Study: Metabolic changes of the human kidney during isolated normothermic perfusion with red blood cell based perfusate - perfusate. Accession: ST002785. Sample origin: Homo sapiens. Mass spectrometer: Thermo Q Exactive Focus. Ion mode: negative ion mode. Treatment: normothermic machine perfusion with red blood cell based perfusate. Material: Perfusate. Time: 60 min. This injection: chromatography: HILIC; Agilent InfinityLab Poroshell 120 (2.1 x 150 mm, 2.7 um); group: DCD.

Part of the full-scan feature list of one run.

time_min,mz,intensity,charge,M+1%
2.92,579.151,4.6e4,-,-
2.93,233.039,2.3e5,-,-
2.93,330.091,1.7e5,-,-
2.93,257.939,1.6e5,-,-
2.93,267.073,1.2e5,-,-
2.93,555.132,8.2e4,-,-
2.93,193.038,7.5e4,-,-
2.93,182.861,7.5e4,-,-
2.93,472.166,5.2e4,-,-
2.93,319.139,3.6e4,-,-
2.94,553.135,2.3e5,-,-
2.94,124.991,1.9e5,-,-
2.95,517.159,2.4e5,-,-
2.95,171.004,7.8e4,-,-
2.95,232.987,3.3e4,-,-
2.99,518.160,3.5e4,-,-
3.00,236.096,3.2e4,-,-
3.01,248.080,3.6e4,-,-
3.02,230.990,8.2e4,-,-
3.02,222.080,6.6e4,-,-
3.03,178.859,1.3e5,-,-
3.03,554.129,3.0e5,-,-
3.03,141.011,3.5e4,-,-
3.04,243.062,1.0e5,-,-
3.10,259.022,5.5e4,-,-
3.11,189.000,6.1e4,-,-
3.11,332.478,3.2e4,-,-
3.12,174.059,1.2e5,-,-
3.12,518.151,3.3e4,-,-
3.12,135.074,5.1e4,-,-
3.12,317.124,3.1e4,-,-
3.13,224.007,8.0e4,-,-
3.13,280.937,6.8e4,-,-
3.15,166.018,3.7e4,-,-
3.15,277.014,1.8e5,-,-
3.15,172.004,7.9e4,-,-
3.15,135.072,6.9e4,-,-
3.17,466.983,5.4e4,-,-
3.17,500.321,3.1e4,-,-
3.17,136.028,2.8e5,-,-
3.17,187.003,1.8e5,-,-
3.17,134.989,6.6e4,-,-
3.17,195.052,3.3e4,-,-
3.18,153.030,3.1e4,-,-
3.18,221.030,3.6e4,-,-
3.19,198.934,7.4e4,-,-
3.19,156.944,4.6e4,-,-
3.19,213.017,3.7e4,-,-
3.19,192.990,3.4e4,-,-
3.21,202.928,5.2e4,-,-
3.21,198.027,4.2e4,-,-
3.21,436.487,3.1e4,-,-
3.21,279.011,1.8e5,-,-
3.21,281.008,5.7e4,-,-
3.22,152.023,9.2e4,-,-
3.23,945.001,3.3e4,-,-
3.23,499.656,3.8e4,-,-
3.24,498.324,4.7e4,-,-
3.25,174.002,3.7e4,-,-
3.25,839.331,3.5e4,-,-
3.26,358.979,3.6e4,-,-
3.27,324.944,4.8e4,-,-
3.29,209.934,6.3e4,-,-
3.30,165.055,1.7e5,-,-
3.31,330.481,8.9e4,-,-
3.31,253.019,6.2e4,-,-
3.31,319.240,4.3e4,-,-
3.31,172.007,3.6e4,-,-
3.31,110.917,1.1e5,-,-
3.31,178.949,6.3e4,-,-
3.31,836.003,5.9e4,-,-
3.33,331.918,1.1e5,-,-
3.33,246.982,9.6e4,-,-
3.33,258.921,6.6e4,-,-
3.33,331.479,5.5e4,-,-
3.33,315.108,4.3e4,-,-
3.33,694.664,3.7e4,-,-
3.33,99.926,3.6e4,-,-
3.33,252.973,3.4e4,-,-
3.34,91.967,1.3e5,-,-
3.34,94.990,1.2e5,-,-
3.34,464.986,1.0e5,1,29
3.34,409.985,5.9e4,-,-
3.34,327.485,5.3e4,-,-
3.34,837.335,4.8e4,-,-
3.34,305.976,4.6e4,-,-
3.34,407.988,4.4e4,-,-
3.34,489.491,3.6e4,-,-
3.34,143.970,3.2e4,-,-
3.34,199.970,1.8e5,-,-
3.34,462.989,1.5e5,-,-
3.34,329.482,1.1e5,-,-
3.34,460.992,1.0e5,-,-
3.34,303.979,9.5e4,-,-
3.34,354.985,7.2e4,-,-
3.34,838.001,7.0e4,1,64
3.34,283.051,5.3e4,-,-
3.34,188.035,4.9e4,-,-
3.34,356.915,4.6e4,1,38
3.34,226.004,3.9e4,-,-
3.35,332.915,1.8e5,-,-
3.35,127.943,1.7e5,-,-
3.35,254.938,1.7e5,-,-
3.35,312.908,1.4e5,-,-
3.35,248.979,1.3e5,-,-
3.35,301.982,1.2e5,-,-
3.35,200.931,9.8e4,-,-
3.35,169.007,8.4e4,-,-
3.35,356.982,7.7e4,-,-
3.35,222.010,6.3e4,-,-
3.35,299.985,5.6e4,-,-
3.35,176.952,5.3e4,-,-
3.35,357.981,3.7e4,-,-
3.35,411.982,3.6e4,-,-
3.36,210.931,2.2e5,-,-
3.36,281.054,1.5e5,-,-
3.36,355.984,6.8e4,-,-
3.36,497.659,4.3e4,-,-
3.36,436.487,3.8e4,-,-
3.39,185.022,1.6e5,-,-
3.39,329.922,1.2e5,-,-
3.39,328.484,1.0e5,-,-
3.39,463.987,4.1e4,-,-
3.39,313.908,4.1e4,-,-
3.39,305.160,3.7e4,-,-
3.40,197.958,1.1e5,-,-
3.40,134.989,6.8e4,-,-
3.40,314.905,6.3e4,-,-
3.40,96.987,4.1e4,-,-
3.40,276.931,1.0e5,-,-
3.40,180.856,3.9e4,-,-
3.40,211.931,3.1e4,-,-
3.41,515.992,4.6e4,-,-
3.41,498.990,4.4e4,-,-
3.42,836.669,4.0e4,-,-
3.42,695.330,3.4e4,-,-
3.42,333.915,3.2e4,-,-
3.43,74.940,2.7e5,-,-
3.43,180.946,3.0e4,-,-
3.43,106.923,2.8e5,-,-
3.43,199.954,5.6e4,-,-
3.43,517.989,4.1e4,-,-
3.43,837.001,3.8e4,-,-
3.43,200.951,3.6e4,-,-
3.44,134.990,4.6e4,-,-
3.44,461.990,3.4e4,-,-
3.45,172.958,3.1e4,-,-
3.45,500.321,3.1e4,-,-
3.45,434.892,4.1e4,-,-
3.45,311.222,3.4e4,-,-
3.46,838.666,3.4e4,-,-
3.46,165.837,2.6e5,-,-
3.46,250.976,9.2e4,-,-
3.46,187.019,6.1e4,-,-
3.47,234.931,5.5e4,-,-
3.47,278.938,4.1e4,-,-
3.49,96.922,1.6e5,-,-
3.49,311.911,4.0e4,-,-
3.50,253.941,8.7e4,-,-
3.51,267.124,3.2e4,-,-
3.53,251.945,1.2e5,-,-
3.54,180.052,5.8e4,-,-
3.56,193.100,3.0e4,-,-
3.56,305.046,4.1e4,-,-
3.57,168.832,1.2e5,-,-
3.59,167.834,7.9e4,-,-
3.59,222.968,2.4e5,-,-
3.59,250.948,3.7e4,-,-
3.60,239.005,9.7e4,-,-
3.60,335.134,6.7e4,-,-
3.60,163.840,2.5e5,-,-
3.61,221.970,6.0e4,-,-
3.62,202.960,3.9e4,-,-
3.62,149.025,6.4e4,-,-
3.63,149.031,2.4e5,-,-
3.63,237.008,9.0e4,-,-
3.64,123.022,4.3e4,-,-
3.64,303.050,1.2e5,-,-
3.64,186.002,1.1e5,-,-
3.64,490.176,6.2e4,-,-
3.64,526.153,3.0e4,-,-
3.65,173.968,1.6e5,-,-
3.65,142.925,4.5e4,-,-
3.65,204.942,3.6e4,-,-
3.65,134.047,3.4e4,-,-
3.65,241.002,3.1e4,-,-
3.65,327.072,3.8e4,-,-
3.66,239.912,5.9e4,-,-
3.67,176.961,2.4e5,-,-
3.67,288.922,1.8e5,-,-
3.67,286.925,1.7e5,-,-
3.67,184.005,1.6e5,-,-
3.67,290.919,6.3e4,-,-
3.67,524.100,3.1e4,-,-
3.67,277.059,1.5e5,-,-
3.67,201.983,5.8e4,-,-
3.67,236.092,4.7e4,-,-
3.68,134.937,3.2e4,-,-
3.69,152.883,1.7e5,-,-
3.70,161.935,1.8e5,-,-
3.70,237.916,8.9e4,-,-
3.70,279.056,4.7e4,-,-
3.70,266.803,4.6e4,-,-
3.70,87.045,2.8e5,-,-
3.70,167.048,1.1e5,-,-
3.70,259.936,5.5e4,-,-
3.70,270.798,4.1e4,-,-
3.71,166.022,8.4e4,-,-
3.71,267.036,4.6e4,-,-
3.71,160.043,2.7e5,-,-
3.71,335.037,2.0e5,1,10
3.71,150.886,1.8e5,-,-
3.71,382.010,1.2e5,-,-
3.71,154.881,6.2e4,-,-
3.71,162.934,4.6e4,-,-
3.71,265.039,4.2e4,-,-
3.71,342.025,3.8e4,-,-
3.71,169.045,3.8e4,-,-
3.71,196.020,3.7e4,-,-
3.72,333.040,2.1e5,-,-
3.72,268.801,6.7e4,-,-
3.74,236.799,8.1e4,-,-
3.74,337.034,6.9e4,-,-
3.74,437.972,5.8e4,-,-
3.75,151.028,5.2e4,-,-
3.75,202.108,5.5e4,-,-
3.75,299.060,4.4e4,-,-
3.75,212.839,3.7e4,-,-
3.76,235.800,3.5e4,-,-
3.76,243.135,3.3e4,-,-
3.76,119.976,3.1e4,-,-
3.77,238.801,3.2e4,-,-
3.78,229.119,7.7e4,-,-
3.79,263.084,8.3e4,-,-
3.80,228.993,4.1e4,-,-
3.80,204.132,3.5e4,-,-
3.82,189.113,6.6e4,-,-
3.82,231.802,5.9e4,-,-
3.82,260.821,3.8e4,-,-
3.83,210.842,6.7e4,-,-
3.83,234.797,3.8e4,-,-
3.83,261.087,2.6e5,-,-
3.83,233.799,5.1e4,-,-
3.83,129.019,4.4e4,-,-
3.84,230.801,8.0e4,-,-
3.84,380.013,1.7e5,-,-
3.84,234.802,7.6e4,-,-
3.84,206.082,6.3e4,-,-
3.84,228.803,6.1e4,-,-
3.85,226.996,1.1e5,-,-
3.85,297.063,6.5e4,-,-
3.85,232.801,5.3e4,-,-
3.88,134.854,3.1e4,-,-
3.90,126.031,4.8e4,-,-
3.90,162.934,3.5e4,-,-
3.90,239.105,5.6e4,-,-
3.90,192.033,3.8e4,-,-
3.91,384.007,3.0e4,-,-
3.92,157.027,4.2e4,-,-
3.92,155.865,3.8e4,-,-
3.92,203.129,2.6e5,-,-
3.92,439.969,7.0e4,-,-
3.92,208.845,5.5e4,-,-
3.92,171.066,3.1e4,-,-
3.93,258.821,6.9e4,-,-
3.93,174.023,4.5e4,-,-
3.95,263.817,5.5e4,-,-
3.95,157.036,4.6e4,-,-
3.95,265.942,3.1e4,-,-
3.96,263.945,3.2e4,-,-
3.97,172.073,8.9e4,-,-
3.97,261.822,8.8e4,-,-
3.97,259.820,7.6e4,-,-
3.97,255.822,6.5e4,-,-
3.97,112.020,3.5e4,-,-
3.97,124.984,4.3e4,-,-
3.97,260.819,4.1e4,-,-
3.98,119.985,3.7e4,-,-
3.98,257.820,7.8e4,-,-
3.99,138.890,8.3e4,-,-
4.00,113.048,1.2e5,-,-
4.02,110.036,3.5e4,-,-
4.03,260.820,3.6e4,-,-
4.03,134.854,3.4e4,-,-
4.04,181.072,6.3e4,-,-
4.04,179.902,5.1e4,-,-
4.05,211.977,8.9e4,-,-
4.05,153.868,6.1e4,-,-
4.05,177.905,6.7e4,-,-
4.07,161.001,6.9e4,-,-
4.09,121.944,1.7e5,-,-
4.10,126.028,1.2e5,1,13
4.14,81.034,4.7e4,-,-
4.14,134.853,3.6e4,-,-
4.15,174.887,4.6e4,-,-
4.17,134.936,3.3e4,-,-
4.17,235.864,3.1e4,-,-
4.18,407.032,5.9e4,-,-
4.18,214.027,8.1e4,-,-
4.19,188.020,3.5e4,-,-
4.20,201.035,7.5e4,-,-
4.21,199.038,2.1e5,-,-
4.21,237.861,3.2e4,-,-
4.23,214.022,6.6e4,-,-
4.32,330.918,1.4e5,1,25
4.33,157.976,5.7e4,-,-
4.33,329.922,3.6e4,-,-
4.34,105.019,3.5e4,-,-
4.36,241.046,3.6e4,-,-
4.37,105.019,3.4e4,-,-
4.38,196.903,4.5e4,-,-
4.46,105.019,3.6e4,-,-
4.48,488.124,4.7e4,-,-
4.50,303.050,8.1e4,-,-
4.50,105.019,3.9e4,-,-
4.51,239.092,3.5e4,-,-
4.54,85.999,1.1e5,-,-
4.57,105.019,3.4e4,-,-
4.60,316.889,5.2e4,-,-
4.64,175.097,4.9e4,-,-
4.67,330.069,4.3e4,-,-
4.68,223.082,1.6e5,-,-
4.68,163.061,3.7e4,-,-
4.69,94.980,2.9e5,-,-
4.71,226.057,4.9e4,-,-
4.75,127.001,1.7e5,-,-
4.78,172.958,5.6e4,-,-
4.78,357.937,3.2e4,-,-
4.80,243.062,1.0e5,1,13
4.81,223.020,3.1e4,-,-
4.81,89.001,3.3e4,-,-
4.83,99.006,4.4e4,-,-
4.83,123.056,2.3e5,-,-
4.84,105.019,3.7e4,-,-
4.84,133.050,1.7e5,-,-
4.85,306.058,3.0e4,-,-
4.88,176.983,3.9e4,-,-
4.89,105.019,4.0e4,-,-
4.90,254.015,3.4e4,-,-
4.90,101.024,2.9e5,-,-
4.90,89.002,4.6e4,-,-
4.92,105.019,3.4e4,-,-
4.93,195.906,1.6e5,-,-
4.93,89.046,4.9e4,-,-
4.93,137.024,3.5e4,-,-
4.94,332.083,5.2e4,-,-
4.99,191.858,1.2e5,-,-
4.99,235.120,6.0e4,-,-
5.00,147.004,4.1e4,-,-
5.01,105.019,4.3e4,-,-
5.02,175.124,7.4e4,-,-
5.02,210.088,1.4e5,-,-
5.03,201.906,5.5e4,-,-
5.03,181.050,5.2e4,-,-
5.04,192.911,5.6e4,-,-
5.05,148.970,3.3e4,-,-
5.06,105.019,4.0e4,-,-
5.08,147.066,1.4e5,-,-
5.12,115.040,1.5e5,1,8
5.13,189.861,1.7e5,-,-
5.14,193.854,5.7e4,-,-
5.14,404.014,3.0e4,-,-
5.15,105.019,3.8e4,-,-
5.16,89.047,1.2e5,-,-
5.20,89.046,1.4e5,-,-
5.20,89.001,1.1e5,-,-
5.23,220.873,4.8e4,-,-
5.25,89.047,1.8e5,-,-
5.25,118.927,3.9e4,-,-
5.27,89.001,1.9e5,-,-
5.27,92.034,4.3e4,-,-
5.27,118.005,4.9e4,-,-
5.29,89.042,3.9e4,-,-
5.29,89.006,3.3e4,-,-
5.30,89.002,2.0e5,-,-
5.32,118.927,3.5e4,-,-
5.34,89.047,2.2e5,-,-
5.35,221.104,2.0e5,-,-
5.36,160.954,8.3e4,-,-
5.36,92.034,3.7e4,-,-
5.38,89.046,2.3e5,-,-
5.38,89.001,2.2e5,-,-
5.39,156.012,4.2e4,-,-
5.40,89.002,2.6e5,-,-
5.41,84.009,2.7e5,-,-
5.41,129.017,1.1e5,-,-
5.41,193.099,5.4e4,-,-
5.42,148.096,1.2e5,-,-
5.42,213.186,3.5e4,-,-
5.43,89.001,2.1e5,-,-
5.43,216.853,1.2e5,-,-
5.43,239.103,5.9e4,-,-
5.43,192.078,4.7e4,-,-
5.43,119.061,8.5e4,-,-
5.45,89.047,2.7e5,-,-
5.46,92.034,4.0e4,-,-
5.46,162.957,3.7e4,-,-
5.47,161.072,4.8e4,-,-
5.47,150.075,4.4e4,-,-
5.47,194.093,6.1e4,-,-
